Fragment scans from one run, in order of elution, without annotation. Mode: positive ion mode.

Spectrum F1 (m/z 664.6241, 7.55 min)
m/z = 284.2954, 439.2074, 440.2053, 495.2640, 496.2740, 549.4935, 551.3402, 552.3344, 607.3970, 608.3958, 628.6035, 644.5925, 646.6119, 664.6211
rel_int = 34, 41, 60, 71, 165, 26, 25, 201, 21, 272, 56, 17, 738, 1000

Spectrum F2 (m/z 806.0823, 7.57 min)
m/z = 125.0007, 184.0728, 295.3145, 308.3036, 392.2939, 393.2946, 413.3053, 414.3073, 415.3192, 417.3277, 606.5579, 620.5924, 625.6257, 626.6133, 664.5721, 665.5718, 665.5864, 747.5984, 787.5713, 787.6071, 788.6328, 803.0875
rel_int = 26, 1000, 22, 24, 156, 146, 258, 350, 46, 37, 42, 32, 22, 23, 146, 26, 61, 71, 22, 22, 51, 38

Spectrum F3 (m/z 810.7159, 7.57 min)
m/z = 184.0732, 262.2527, 263.2566, 264.2680, 265.2717, 266.2753, 610.5913, 611.5948, 612.5983, 627.5315, 628.6016, 629.6057, 630.6090, 648.6223, 751.5244, 790.6535, 791.6564, 792.6608
rel_int = 25, 41, 38, 87, 77, 26, 21, 40, 120, 56, 63, 134, 393, 77, 89, 21, 32, 1000

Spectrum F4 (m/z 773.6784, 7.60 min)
m/z = 184.0733, 631.5640, 632.5693, 755.6357
rel_int = 1000, 83, 951, 106

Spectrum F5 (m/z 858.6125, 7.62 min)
m/z = 184.0740, 638.5985, 659.5977, 661.6175, 673.6113, 800.6811
rel_int = 42, 20, 39, 27, 1000, 85

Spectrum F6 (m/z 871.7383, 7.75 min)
m/z = 184.0725, 628.6019, 646.6037, 685.6188, 686.6175, 687.6234, 788.6245, 808.6667, 813.6819, 826.6716
rel_int = 162, 29, 30, 21, 314, 30, 107, 96, 1000, 33

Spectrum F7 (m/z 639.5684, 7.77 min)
m/z = 252.2715, 253.2721, 264.2686, 265.2709, 282.2807, 591.5884, 603.5875, 604.5245, 620.6006, 621.5995
rel_int = 40, 29, 195, 150, 29, 92, 314, 21, 28, 1000

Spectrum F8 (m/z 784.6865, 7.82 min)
m/z = 252.2691, 264.2686, 265.2720, 266.2742, 282.2788, 586.5889, 588.6080, 592.5889, 602.5885, 603.5895, 604.6003, 606.6099, 621.5999, 622.6078, 643.5912, 766.6553
rel_int = 25, 267, 53, 24, 28, 126, 22, 25, 23, 63, 660, 29, 23, 242, 56, 1000

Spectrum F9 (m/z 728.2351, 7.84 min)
m/z = 135.1187, 265.2516, 305.2810, 337.2668, 339.2879, 390.2759, 392.2839, 462.3083, 587.5360, 710.5427, 710.5720
rel_int = 25, 32, 58, 23, 1000, 467, 52, 44, 267, 47, 24

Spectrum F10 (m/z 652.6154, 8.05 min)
m/z = 252.2712, 264.2689, 282.2786, 355.2835, 379.2838, 381.3030, 407.3133, 547.4694, 575.5070, 604.6024, 616.6044, 634.6157
rel_int = 36, 193, 23, 106, 122, 74, 63, 89, 85, 60, 193, 1000

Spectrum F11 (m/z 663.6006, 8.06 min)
m/z = 203.1789, 204.1835, 269.2271, 270.2299, 287.2356, 288.2400, 341.3042, 342.3078, 361.2734, 362.2758, 495.2664, 551.3243, 607.3854, 628.5353, 646.5504
rel_int = 87, 51, 113, 101, 185, 184, 969, 1000, 199, 218, 42, 36, 41, 387, 722

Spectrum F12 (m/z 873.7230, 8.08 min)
m/z = 184.0728, 687.6241, 688.6299, 689.6470, 815.6993, 873.7200
rel_int = 156, 61, 588, 24, 1000, 658

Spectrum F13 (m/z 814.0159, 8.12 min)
m/z = 124.9996, 184.0726, 284.2942, 285.2974, 615.6257, 632.6334, 633.6362, 650.6443, 651.6465, 795.6789, 811.0883
rel_int = 28, 583, 37, 24, 35, 127, 554, 209, 1000, 116, 38

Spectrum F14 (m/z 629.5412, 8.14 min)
m/z = 171.1222, 189.1582, 203.1826, 245.2276, 250.2449, 259.2409, 262.2514, 263.2583, 264.2656, 265.2699, 269.2241, 271.2317, 283.2862, 287.2351, 342.3028, 343.3191, 361.2706, 599.5831, 611.5346, 611.5600, 611.6038, 629.5478
rel_int = 14, 12, 18, 9, 13, 12, 41, 30, 38, 38, 61, 12, 10, 103, 18, 20, 41, 18, 100, 31, 50, 1000

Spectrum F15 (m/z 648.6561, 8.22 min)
m/z = 252.2681, 264.2686, 282.2788, 292.3002, 366.3734, 384.3829, 618.6171, 630.6179, 646.5637
rel_int = 233, 914, 155, 26, 21, 66, 329, 1000, 27

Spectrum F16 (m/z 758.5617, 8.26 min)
m/z = 184.0729, 294.3143, 307.3005, 322.3467, 335.3314, 339.2895, 364.2596, 367.3205, 369.3362, 390.2775, 392.2931, 395.3513, 420.3234, 462.2933, 490.3300, 492.3445, 617.5872, 740.5942, 756.1891
rel_int = 45, 27, 42, 20, 24, 649, 105, 1000, 273, 142, 522, 302, 397, 33, 63, 21, 637, 103, 31

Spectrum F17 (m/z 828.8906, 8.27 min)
m/z = 184.0730, 252.2678, 264.2673, 282.2785, 366.3739, 384.3827, 618.6154, 630.6143, 632.6312, 648.6251, 666.6373, 808.0956, 810.6773, 812.5420, 812.9735
rel_int = 26, 59, 147, 47, 23, 61, 169, 422, 143, 653, 119, 24, 1000, 22, 21

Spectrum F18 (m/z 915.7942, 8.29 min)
m/z = 88.1132, 184.0725, 264.2697, 630.6081, 632.6423, 633.6371, 648.6322, 666.6254, 732.5947, 794.6858, 795.6878, 796.7039, 810.6809, 812.6927, 813.6982, 828.6894, 842.6638, 856.6026, 857.6890, 898.7722, 912.8522, 915.7905
rel_int = 40, 7, 14, 37, 14, 8, 59, 11, 11, 23, 41, 12, 218, 19, 25, 62, 7, 19, 17, 9, 7, 1000

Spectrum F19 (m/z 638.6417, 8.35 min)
m/z = 266.2845, 284.2896, 302.3059, 339.2878, 341.3062, 354.3721, 602.6101, 602.6420, 603.5325, 620.6290, 621.3072, 638.6400
rel_int = 27, 45, 21, 60, 28, 43, 17, 17, 101, 711, 31, 1000

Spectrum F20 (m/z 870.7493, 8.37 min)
m/z = 59.0631, 184.0731, 185.0765, 264.2683, 614.6211, 632.6332, 650.6396, 794.6854, 812.6967, 867.9662, 870.7418
rel_int = 37, 42, 10, 34, 39, 153, 28, 358, 109, 16, 1000

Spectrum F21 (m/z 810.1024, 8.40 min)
m/z = 184.0723, 252.2616, 264.2644, 264.2864, 390.2806, 418.3412, 419.3499, 419.3676, 421.3672, 544.3898, 611.5894, 612.6021, 630.6207, 648.6292, 649.5541, 669.6081, 751.5125, 792.6583
rel_int = 133, 44, 144, 45, 207, 86, 64, 43, 432, 98, 35, 35, 210, 71, 36, 208, 57, 1000

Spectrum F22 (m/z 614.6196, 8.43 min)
m/z = 264.2676, 313.2720, 327.2960, 341.3046, 579.5311, 597.5408, 614.6202
rel_int = 560, 183, 28, 171, 649, 21, 1000

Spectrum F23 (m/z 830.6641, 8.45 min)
m/z = 184.0733, 284.2951, 384.3810, 632.6312, 650.6434, 668.6536, 689.6350, 795.6849, 812.6912, 813.6943, 830.6709
rel_int = 152, 15, 16, 33, 330, 710, 38, 21, 33, 23, 1000

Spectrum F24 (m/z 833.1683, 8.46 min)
m/z = 184.0733, 185.0771, 186.0750, 285.3020, 614.6154, 634.6459, 650.6407, 651.6415, 652.6487, 653.6540, 668.6348, 668.6606, 669.6556, 670.6598, 671.6550, 689.6354, 797.6844, 815.7043, 816.6996, 830.0010, 831.6525, 833.1694
rel_int = 282, 85, 41, 26, 23, 31, 150, 212, 695, 51, 41, 91, 280, 1000, 82, 21, 21, 63, 22, 21, 24, 614

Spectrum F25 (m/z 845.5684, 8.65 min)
m/z = 125.0001, 184.0727, 185.0753, 581.4352, 683.6730, 842.9852
rel_int = 61, 1000, 389, 38, 65, 229

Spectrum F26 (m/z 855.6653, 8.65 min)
m/z = 184.0727, 683.5939, 713.6378, 714.6450, 796.5800, 796.6077, 807.5867, 807.6270, 838.6956, 838.7200, 844.6768, 845.6822, 855.6729
rel_int = 93, 28, 23, 437, 13, 12, 35, 10, 12, 15, 446, 46, 1000

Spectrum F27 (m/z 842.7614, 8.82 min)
m/z = 184.0729, 264.2683, 265.2716, 643.6562, 644.6598, 660.6661, 661.6678, 662.6718, 680.6822, 701.6448, 823.7228, 824.7247
rel_int = 129, 72, 64, 30, 92, 39, 97, 310, 56, 53, 26, 1000

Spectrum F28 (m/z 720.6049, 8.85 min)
m/z = 184.0712, 282.2779, 283.2883, 284.2838, 310.3126, 313.2678, 339.2871, 340.2916, 341.3000, 407.3215, 421.3309, 423.3461, 465.3862, 547.4748, 579.5304, 601.5160, 605.5481, 615.5282, 685.5867, 703.5613, 703.5904, 720.6074
rel_int = 36, 33, 37, 10, 34, 21, 25, 26, 17, 8, 160, 146, 7, 10, 59, 195, 302, 20, 17, 28, 25, 1000

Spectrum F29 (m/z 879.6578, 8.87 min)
m/z = 146.9806, 184.0711, 606.4670, 683.5766, 683.6004, 694.6560, 696.5959, 709.6105, 738.6318, 807.5472, 807.5787, 807.6415, 820.6147, 833.5973, 833.6336, 844.6757, 862.6996, 866.6594, 867.6758, 870.6984, 871.7006, 876.9066
rel_int = 33, 47, 37, 54, 65, 42, 90, 79, 60, 52, 100, 32, 38, 93, 37, 42, 82, 1000, 34, 58, 67, 32

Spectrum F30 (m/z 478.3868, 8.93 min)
m/z = 88.1131, 321.2127, 393.3110, 427.8327, 448.8299, 460.2265, 461.2747, 478.3922
rel_int = 1000, 170, 51, 116, 31, 23, 24, 994

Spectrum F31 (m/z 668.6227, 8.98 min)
m/z = 311.2523, 313.2738, 339.2892, 369.3382, 397.3667, 633.5746, 650.6459, 651.5843, 668.6216
rel_int = 48, 21, 144, 164, 82, 1000, 78, 59, 457

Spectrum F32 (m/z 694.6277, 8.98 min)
m/z = 311.2573, 339.2894, 395.3544, 423.3806, 579.5287, 659.5916, 676.6639, 677.5977, 677.6367, 694.6346
rel_int = 29, 287, 313, 20, 195, 1000, 35, 92, 33, 564

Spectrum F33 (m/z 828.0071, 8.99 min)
m/z = 184.0739, 264.2677, 317.2440, 549.4738, 571.4738, 573.4774, 573.4924, 575.5200, 629.6181, 630.6215, 631.6169, 646.6410, 647.6002, 647.6366, 647.6794, 648.6201, 665.6600, 789.5926, 792.6677, 809.6939, 810.6488, 810.6818
rel_int = 738, 99, 38, 105, 136, 75, 42, 35, 194, 117, 50, 101, 107, 265, 59, 88, 144, 30, 116, 1000, 92, 162

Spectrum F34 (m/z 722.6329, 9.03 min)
m/z = 88.1138, 285.2378, 320.3314, 409.3249, 423.3479, 424.3835, 451.3695, 467.4082, 477.3918, 505.4188, 547.4654, 575.4960, 589.5296, 603.5229, 603.5421, 607.5540, 686.6735, 687.6196, 704.6958, 705.4865, 705.6329, 722.6304
rel_int = 17, 15, 26, 20, 183, 14, 19, 176, 34, 70, 21, 16, 13, 45, 60, 56, 18, 134, 181, 66, 45, 1000

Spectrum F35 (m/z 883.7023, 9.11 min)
m/z = 184.0724, 711.6260, 835.6152, 872.7086, 873.7158, 883.6967
rel_int = 93, 57, 119, 1000, 48, 270

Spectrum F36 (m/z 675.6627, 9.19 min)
m/z = 360.3515, 640.6285, 658.6397, 675.6644
rel_int = 180, 1000, 23, 144

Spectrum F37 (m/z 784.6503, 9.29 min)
m/z = 184.0716, 264.2673, 265.2677, 321.2106, 337.2396, 390.2770, 393.3318, 502.3091, 504.3417, 579.5262, 586.5864, 590.4511, 600.4607, 601.5125, 604.6032, 622.5884, 622.6131, 640.6072, 696.5779, 725.5076, 766.6594, 784.6425
rel_int = 66, 89, 13, 44, 45, 22, 21, 12, 76, 18, 30, 145, 17, 36, 121, 16, 16, 11, 33, 47, 295, 1000

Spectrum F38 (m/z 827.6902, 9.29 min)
m/z = 184.0725, 264.2694, 391.3650, 617.5872, 629.5889, 629.6063, 643.5398, 646.6191, 647.5901, 647.6121, 647.6496, 686.6325, 760.5616, 760.5865, 767.5192, 767.5896, 782.5658, 792.6938, 797.6199, 809.6708, 810.6816, 827.6919
rel_int = 131, 13, 12, 15, 11, 43, 15, 19, 12, 62, 38, 39, 25, 12, 13, 13, 33, 13, 13, 183, 26, 1000

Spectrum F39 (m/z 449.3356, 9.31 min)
m/z = 59.0630, 368.3286, 368.3422, 449.3360
rel_int = 640, 26, 40, 1000

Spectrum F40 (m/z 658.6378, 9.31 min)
m/z = 360.3518, 640.6281, 658.6440
rel_int = 123, 1000, 576

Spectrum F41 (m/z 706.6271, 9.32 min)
m/z = 184.0730, 257.2099, 383.3539, 423.3842, 447.3420, 451.4143, 461.3908, 469.4329, 475.3772, 477.3949, 489.4339, 491.4475, 505.4280, 519.4793, 587.5483, 591.5323, 591.5564, 671.3957, 688.6425, 688.6831, 689.5911, 706.6374
rel_int = 267, 66, 53, 36, 74, 764, 60, 84, 51, 160, 339, 374, 39, 249, 56, 92, 40, 35, 53, 41, 35, 1000

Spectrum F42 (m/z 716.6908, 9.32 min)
m/z = 59.0625, 59.0677, 97.0972, 265.2609, 339.2864, 378.2833, 385.0008, 431.3145, 462.3120, 575.4751, 575.4976, 575.5283, 601.5180, 606.5620, 609.2637, 681.4775, 699.5212, 716.6962
rel_int = 289, 80, 33, 55, 265, 164, 66, 70, 18, 61, 142, 122, 814, 21, 167, 44, 101, 1000

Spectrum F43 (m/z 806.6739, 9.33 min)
m/z = 184.0735, 295.2168, 417.3372, 521.4498, 533.4811, 549.4952, 575.5030, 577.5158, 577.5333, 603.5239, 603.5461, 603.5620, 626.5851, 633.5740, 665.5952, 691.6290, 702.6171, 747.5083, 748.6132, 771.6286, 789.6557, 806.6625
rel_int = 157, 15, 29, 33, 37, 78, 443, 44, 17, 75, 47, 33, 18, 36, 23, 24, 52, 20, 39, 70, 40, 1000

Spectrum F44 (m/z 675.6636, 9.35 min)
m/z = 360.3515, 640.6287, 658.6420, 675.6625
rel_int = 145, 1000, 26, 139

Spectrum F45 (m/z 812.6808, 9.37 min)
m/z = 184.0729, 197.0796, 264.2677, 491.4070, 515.4072, 541.4225, 545.4575, 547.4696, 573.4872, 599.5018, 601.5163, 602.6199, 614.6218, 627.5323, 632.6295, 650.6446, 794.6849, 795.6371, 812.6779
rel_int = 43, 13, 77, 16, 19, 17, 24, 29, 14, 19, 18, 10, 53, 39, 219, 59, 473, 35, 1000

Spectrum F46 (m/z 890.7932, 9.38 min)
m/z = 573.4895, 575.5001, 576.5029, 577.5154, 589.4824, 590.4815, 591.4959, 592.5029, 593.4996, 599.5036, 601.5189, 602.5194, 603.5319, 616.5007, 617.5093, 619.5252, 705.6498, 705.6768, 837.7289, 855.7357, 873.7463, 886.7261
rel_int = 229, 143, 49, 652, 38, 84, 520, 47, 68, 124, 88, 32, 277, 66, 530, 92, 34, 47, 61, 1000, 251, 45

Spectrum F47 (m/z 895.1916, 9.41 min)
m/z = 146.9817, 576.5118, 577.5132, 603.5295, 689.6386, 711.6246, 712.6308, 835.6188, 836.6223, 859.7629, 877.7794, 895.1904
rel_int = 85, 68, 79, 51, 297, 777, 161, 1000, 269, 118, 46, 444

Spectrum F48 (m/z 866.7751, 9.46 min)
m/z = 184.0718, 549.4850, 551.5025, 567.4943, 575.5031, 577.5176, 579.5204, 592.5026, 593.5073, 597.4858, 661.6111, 681.5775, 683.5936, 807.5851, 831.7452, 837.6885, 838.6907, 849.7462, 866.7805
rel_int = 41, 460, 188, 35, 596, 1000, 37, 58, 105, 34, 114, 48, 389, 659, 232, 38, 35, 278, 706

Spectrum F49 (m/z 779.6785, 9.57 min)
m/z = 59.0625, 221.0478, 222.0479, 237.0415, 389.3062, 390.3069, 391.2770, 473.3401, 474.3277, 492.3365, 577.5098, 606.5374, 606.5620, 638.5677, 721.5674, 726.6178, 732.6102, 744.6235, 761.6447, 762.6319, 762.6922, 779.6769
rel_int = 49, 21, 10, 11, 8, 12, 8, 9, 42, 13, 10, 8, 15, 9, 9, 29, 9, 240, 17, 51, 13, 1000

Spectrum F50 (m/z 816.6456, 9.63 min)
m/z = 184.0729, 185.0742, 263.2382, 311.2575, 517.4226, 519.4409, 521.4568, 543.4366, 545.4561, 547.4684, 548.4761, 549.4797, 571.4675, 573.4877, 575.5031, 599.5018, 601.5176, 675.6450, 781.6648, 799.6810, 814.1022
rel_int = 455, 44, 35, 21, 119, 1000, 95, 21, 907, 90, 23, 35, 82, 842, 188, 296, 110, 24, 36, 317, 40

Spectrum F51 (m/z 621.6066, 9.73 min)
m/z = 252.2668, 253.2700, 264.2680, 265.2714, 282.2778, 283.2789, 356.3509, 357.3490, 565.2252, 590.5868, 591.5930, 602.5789, 603.5925, 621.6018
rel_int = 33, 26, 165, 148, 31, 20, 18, 12, 6, 8, 94, 18, 312, 1000

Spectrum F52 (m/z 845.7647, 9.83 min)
m/z = 184.0733, 185.0760, 545.4539, 546.4568, 547.4672, 548.4740, 549.4813, 572.4760, 573.4849, 574.4907, 575.4987, 576.5046, 577.5082, 599.4991, 600.5043, 601.5161, 602.5184, 603.5272, 604.5301, 660.5991, 828.7119
rel_int = 604, 75, 77, 113, 332, 558, 40, 61, 508, 1000, 98, 190, 39, 59, 108, 46, 84, 49, 50, 51, 421

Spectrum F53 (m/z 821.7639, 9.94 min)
m/z = 520.4462, 521.4483, 522.4559, 523.4623, 524.4611, 546.4615, 547.4651, 548.4716, 549.4784, 550.4821, 551.4966, 552.4957, 574.4886, 575.4932, 576.4996, 577.5087, 578.5123, 602.5231, 603.5266, 604.5277, 606.5479, 804.7054
rel_int = 197, 469, 790, 866, 666, 160, 500, 883, 1000, 890, 119, 82, 333, 692, 774, 422, 394, 102, 239, 297, 80, 419

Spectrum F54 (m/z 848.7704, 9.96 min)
m/z = 184.0732, 547.4664, 548.4751, 549.4764, 550.4803, 551.4877, 552.4980, 573.4835, 574.4871, 575.4950, 576.4980, 577.5012, 578.5167, 601.5093, 602.5146, 603.5209, 604.5237, 605.5327, 663.6166, 813.7164, 831.7280, 844.7354
rel_int = 44, 146, 285, 612, 664, 359, 32, 100, 316, 759, 1000, 749, 39, 112, 159, 155, 69, 57, 79, 56, 464, 37

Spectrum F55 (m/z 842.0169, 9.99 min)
m/z = 125.0037, 184.0728, 422.4319, 423.4390, 543.4335, 545.4541, 571.4670, 575.4982, 577.5129, 657.5783, 687.6475, 782.5776, 782.6096, 823.7012, 823.7298, 824.6960, 825.6936, 839.0411
rel_int = 37, 1000, 62, 113, 32, 57, 56, 87, 44, 35, 42, 48, 41, 35, 36, 66, 43, 40

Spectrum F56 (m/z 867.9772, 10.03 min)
m/z = 184.0740, 285.2416, 311.2362, 521.4565, 523.4733, 547.4666, 551.5002, 552.5068, 580.5333, 595.4745, 599.4951, 623.5014, 683.5816, 684.5953, 780.5799, 808.5720, 808.6024, 851.6970, 851.7286, 864.9208
rel_int = 131, 55, 87, 48, 1000, 40, 74, 35, 43, 339, 40, 305, 40, 173, 48, 74, 152, 66, 158, 35

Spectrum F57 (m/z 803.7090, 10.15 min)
m/z = 184.0731, 263.2343, 313.2709, 473.4479, 521.4553, 523.4741, 547.4673, 549.4882, 551.4917, 575.5001, 575.5582, 577.5110, 577.5370, 603.5567, 623.6058, 641.6139, 662.6160, 688.6359, 785.6869, 785.7100, 786.6469, 803.7051
rel_int = 50, 10, 17, 11, 83, 151, 197, 238, 12, 144, 11, 22, 27, 12, 21, 23, 88, 33, 21, 35, 29, 1000

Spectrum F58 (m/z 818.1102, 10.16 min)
m/z = 124.9999, 166.0644, 184.0726, 185.0765, 186.0754, 339.2771, 521.4590, 547.4592, 575.4713, 633.5869, 815.1199
rel_int = 30, 24, 1000, 142, 29, 41, 47, 81, 28, 110, 53

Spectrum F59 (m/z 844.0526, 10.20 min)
m/z = 124.9990, 184.0717, 185.0746, 547.4628, 549.4865, 571.4585, 573.5151, 575.5009, 580.4141, 599.5102, 659.5972, 659.6288, 689.6325, 689.6690
rel_int = 32, 1000, 20, 48, 115, 72, 27, 27, 27, 64, 119, 112, 99, 94

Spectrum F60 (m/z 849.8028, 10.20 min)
m/z = 547.4742, 548.4746, 549.4801, 550.4872, 551.4942, 552.4955, 553.5120, 554.5081, 573.4880, 574.4907, 575.4951, 576.5012, 577.5085, 578.5130, 579.5261, 580.5274, 602.5235, 603.5244, 604.5273, 814.7225, 832.7360, 847.0530
rel_int = 39, 166, 367, 563, 630, 458, 35, 26, 84, 385, 803, 1000, 813, 709, 40, 34, 79, 195, 202, 49, 298, 33

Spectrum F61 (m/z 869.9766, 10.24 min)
m/z = 184.0716, 185.0737, 207.9976, 535.4818, 548.4780, 549.4855, 551.4989, 571.4913, 573.4668, 573.5090, 575.4839, 575.5154, 587.5125, 597.4952, 599.5055, 600.5135, 684.5618, 684.6013, 685.6035, 810.5922, 853.7576
rel_int = 1000, 62, 49, 132, 120, 54, 107, 109, 55, 137, 69, 192, 83, 84, 462, 112, 45, 374, 180, 521, 200

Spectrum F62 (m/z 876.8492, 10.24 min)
m/z = 184.0724, 265.2513, 574.4897, 575.4959, 576.5016, 577.5068, 578.5112, 579.5164, 580.5321, 581.5302, 600.5046, 601.5060, 602.5134, 603.5179, 604.5281, 605.5264, 606.5444, 691.6437, 841.7409, 858.7525, 859.7551, 873.9860
rel_int = 32, 29, 114, 352, 710, 1000, 912, 605, 102, 73, 125, 396, 672, 630, 323, 257, 31, 179, 85, 53, 731, 34

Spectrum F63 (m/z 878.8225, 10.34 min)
m/z = 74.0976, 575.5048, 576.5032, 577.5079, 578.5117, 579.5186, 580.5268, 581.5340, 602.5225, 603.5259, 604.5280, 605.5356, 606.5412, 607.5448, 621.4804, 622.4900, 861.7691, 875.9958
rel_int = 53, 67, 298, 665, 1000, 726, 262, 143, 81, 214, 402, 489, 370, 252, 56, 40, 190, 33

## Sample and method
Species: Mus musculus
Study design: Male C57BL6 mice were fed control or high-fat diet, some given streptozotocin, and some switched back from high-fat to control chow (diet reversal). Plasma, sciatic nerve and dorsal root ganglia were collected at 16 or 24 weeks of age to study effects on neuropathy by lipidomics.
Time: 24 weeks of age
Material: sciatic nerve
Strain: C57BL/6
Treatment: high-fat diet, diet reversed to control
Dataset: Metabolomics Workbench ST000676 - GNPS - Effect of high fat diet and streptozotocin treatment on neuropathy
